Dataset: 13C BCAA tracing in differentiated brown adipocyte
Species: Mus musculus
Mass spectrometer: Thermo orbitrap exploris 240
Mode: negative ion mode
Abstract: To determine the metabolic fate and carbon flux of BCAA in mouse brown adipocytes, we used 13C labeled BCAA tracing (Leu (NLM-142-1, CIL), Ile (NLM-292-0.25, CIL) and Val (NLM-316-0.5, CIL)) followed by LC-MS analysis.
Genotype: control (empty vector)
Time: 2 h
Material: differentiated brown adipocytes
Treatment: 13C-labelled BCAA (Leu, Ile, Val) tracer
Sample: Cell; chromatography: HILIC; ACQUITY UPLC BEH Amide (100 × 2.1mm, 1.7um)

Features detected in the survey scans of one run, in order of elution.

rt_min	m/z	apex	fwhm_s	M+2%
0.54	226.0181	3.1e5	3	-
0.54	481.2993	2.1e5	3	-
0.54	156.0014	2.0e5	17	-
0.54	213.0154	2.0e5	3	-
0.54	116.0354	1.7e5	13	-
0.54	201.0227	1.5e5	2	-
0.54	114.9341	1.3e5	9	-
0.54	469.2838	1.3e5	1	-
0.54	419.2387	1.1e5	3	-
0.54	312.2547	1.1e5	2	-
0.54	447.2703	1.1e5	2	-
0.54	367.2306	1.1e5	1	-
0.54	440.1510	1.0e5	1	-
0.54	255.9922	8.6e4	4	-
0.54	235.9536	7.9e4	2	-
0.54	118.9269	7.5e4	5	-
0.54	206.9435	9.2e5	3	14
0.54	421.2028	4.4e5	3	-
0.54	156.9908	4.1e5	18	-
0.54	161.9136	3.8e5	4	-
0.54	455.2682	2.9e5	3	-
0.54	213.9638	2.6e5	3	-
0.54	258.1219	2.5e5	3	-
0.54	423.1610	1.3e5	3	-
0.54	160.9566	1.3e5	1	-
0.54	200.9864	1.3e5	4	-
0.54	495.3359	1.2e5	2	-
0.54	210.9997	8.9e4	11	-
0.54	397.1578	8.1e4	2	-
0.54	93.0094	7.0e4	4	-
0.55	407.1870	8.4e5	2	-
0.55	410.1616	8.2e5	3	-
0.55	305.1759	4.4e5	2	-
0.55	441.2525	2.8e5	2	-
0.55	651.3759	1.9e5	2	-
0.55	426.1355	1.8e5	3	-
0.55	673.3582	1.7e5	2	-
0.55	495.1394	1.5e5	2	-
0.55	277.1809	1.2e5	2	-
0.55	383.1422	1.1e5	2	-
